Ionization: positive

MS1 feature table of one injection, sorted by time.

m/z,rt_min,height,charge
401.288,16.46,3.4e1,-
614.553,16.46,3.1e1,-
496.476,16.46,2.0e1,-
715.199,16.46,1.6e1,-
513.498,16.46,1.5e1,-
565.547,16.47,3.5e1,-
534.501,16.47,3.3e1,-
619.588,16.47,3.3e1,-
443.334,16.47,2.5e1,-
694.708,16.47,2.1e1,-
788.595,16.47,2.0e1,-
690.661,16.47,2.0e1,-
111.522,16.47,1.3e1,-
538.523,16.48,5.1e1,-
588.542,16.48,4.3e1,-
539.513,16.48,2.2e1,-
699.614,16.48,1.5e1,-
506.469,16.48,1.5e1,-
500.515,16.48,1.0e1,-
413.278,16.49,2.8e1,-
551.527,16.49,2.7e1,-
508.470,16.49,2.6e1,-
666.688,16.49,2.5e1,-
555.550,16.49,1.7e1,-
636.635,16.50,6.1e1,-
146.983,16.50,4.5e1,-
601.514,16.50,3.8e1,-
793.558,16.50,3.1e1,-
621.595,16.50,3.1e1,-
744.566,16.50,2.7e1,-
617.563,16.50,2.3e1,-
566.561,16.51,5.7e1,-
618.583,16.51,5.3e1,-
581.579,16.51,4.3e1,-
607.594,16.51,3.6e1,-
663.643,16.51,2.3e1,-
535.496,16.51,1.9e1,-
720.747,16.51,1.5e1,-
261.135,16.51,1.4e1,-
215.119,16.51,1.3e1,-
608.603,16.52,5.4e1,-
648.640,16.52,4.9e1,-
624.628,16.52,4.7e1,-
524.506,16.52,4.2e1,-
749.528,16.52,2.9e1,1
561.519,16.52,1.9e1,-
102.070,16.52,1.2e1,-
791.527,16.52,1.1e1,-
358.267,16.52,1.1e1,-
765.515,16.52,1.0e1,-
578.561,16.52,6.2e1,1
590.555,16.52,5.5e1,-
678.690,16.52,3.4e1,-
371.273,16.52,2.1e1,-
694.692,16.52,2.0e1,-
763.517,16.52,1.9e1,-
129.989,16.52,1.3e1,-
705.514,16.53,4.4e1,-
543.446,16.53,1.5e1,-
105.955,16.53,1.3e1,-
434.362,16.53,1.1e1,-
700.555,16.54,4.1e1,-
690.674,16.54,2.8e1,-
407.333,16.54,1.7e1,-
171.154,16.54,1.5e1,-
732.746,16.54,1.4e1,-
111.517,16.54,1.3e1,-
674.653,16.55,3.3e1,-
658.618,16.55,3.1e1,-
643.575,16.55,1.8e1,-
498.491,16.55,1.7e1,-
588.542,16.56,3.4e1,-
680.719,16.56,1.6e1,-
606.584,16.57,5.9e1,-
552.543,16.57,5.4e1,-
591.558,16.57,3.1e1,-
563.523,16.57,3.0e1,-
551.522,16.57,3.0e1,-
693.452,16.57,2.8e1,-
392.300,16.57,1.0e1,-
537.502,16.57,3.0e1,-
514.531,16.57,1.8e1,-
250.177,16.57,1.4e1,-
555.563,16.57,1.3e1,-
408.356,16.57,1.2e1,-
406.335,16.58,4.5e1,-
574.526,16.58,3.7e1,-
562.523,16.59,5.2e1,-
608.608,16.59,4.7e1,-
634.628,16.59,4.4e1,-
581.567,16.59,3.7e1,-
605.568,16.59,3.4e1,-
103.956,16.59,2.8e1,-
580.570,16.60,6.0e1,-
561.523,16.60,2.0e1,-
597.502,16.60,1.5e1,-
182.188,16.61,4.5e1,-
596.604,16.61,4.3e1,-
607.585,16.61,3.5e1,-
690.673,16.61,3.1e1,-
635.617,16.61,2.3e1,-
661.633,16.61,2.0e1,-
682.623,16.61,1.5e1,-
129.984,16.61,1.3e1,-
566.550,16.62,5.0e1,-
112.086,16.62,2.5e1,-
487.371,16.62,2.4e1,-
136.018,16.62,1.3e1,-
646.621,16.62,4.1e1,-
313.235,16.62,3.5e1,-
554.553,16.62,3.4e1,-
539.536,16.62,2.5e1,-
684.611,16.62,2.1e1,-
575.389,16.62,1.4e1,-
479.327,16.62,1.2e1,-
650.640,16.63,3.8e1,-
357.258,16.63,3.7e1,-
644.601,16.63,3.2e1,-
559.485,16.63,2.9e1,-
525.508,16.63,2.3e1,-
415.307,16.63,1.7e1,-
552.545,16.64,5.7e1,-
610.615,16.64,4.3e1,-
624.636,16.64,3.5e1,-
660.635,16.64,3.1e1,-
594.596,16.65,6.1e1,-
620.602,16.65,5.9e1,-
622.615,16.65,5.4e1,-
588.533,16.65,3.8e1,-
705.503,16.65,2.3e1,-
643.572,16.65,1.9e1,-
698.646,16.65,1.7e1,-
139.984,16.65,1.5e1,-
406.325,16.66,4.4e1,-
550.537,16.66,4.2e1,-
664.664,16.66,3.8e1,-
648.631,16.66,3.8e1,-
445.321,16.66,3.7e1,-
577.387,16.66,1.0e1,-
182.190,16.67,4.8e1,-
652.666,16.67,4.4e1,-
674.651,16.67,3.0e1,-
184.987,16.67,2.0e1,-
693.469,16.67,1.6e1,-
570.580,16.67,1.6e1,-
571.485,16.68,2.4e1,-
102.082,16.68,1.9e1,-
602.566,16.68,3.5e1,-
676.675,16.68,2.7e1,-
556.573,16.68,1.7e1,-
492.456,16.68,1.3e1,-
167.034,16.69,5.5e1,-
622.625,16.69,4.3e1,-
103.954,16.69,2.3e1,-
407.325,16.69,1.1e1,-
576.546,16.70,5.0e1,-
596.601,16.70,4.8e1,-
510.495,16.70,2.6e1,-
688.675,16.70,2.5e1,-
508.479,16.70,2.5e1,-
546.500,16.70,2.4e1,-
555.556,16.70,1.9e1,-
438.374,16.70,1.7e1,-
459.330,16.70,1.7e1,-
620.610,16.71,4.8e1,-
644.590,16.71,3.4e1,-
102.129,16.71,2.4e1,-
574.530,16.71,2.3e1,-
589.525,16.72,3.1e1,-
583.597,16.72,2.5e1,-
539.529,16.72,2.3e1,-
430.236,16.72,2.0e1,-
795.531,16.72,1.3e1,-
565.542,16.73,3.8e1,-
385.287,16.73,3.8e1,-
577.546,16.73,3.7e1,-
635.636,16.73,3.2e1,-
609.606,16.73,2.9e1,-
520.482,16.73,2.5e1,-
533.379,16.73,1.9e1,-
129.988,16.73,1.8e1,-
535.476,16.73,1.7e1,-
527.546,16.73,1.4e1,-
783.565,16.73,5.4e1,1
633.608,16.73,2.9e1,-
677.477,16.73,1.8e1,-
541.545,16.73,1.5e1,-
656.607,16.73,1.4e1,-
662.649,16.74,4.0e1,-
638.638,16.74,3.4e1,-
600.529,16.74,2.9e1,-
642.572,16.74,2.4e1,-
733.520,16.74,2.3e1,-
689.685,16.74,1.3e1,-
608.611,16.75,5.0e1,-
578.556,16.75,4.6e1,-
702.663,16.76,2.2e1,-
693.699,16.76,1.2e1,-
550.514,16.77,4.2e1,-
628.555,16.77,2.7e1,-
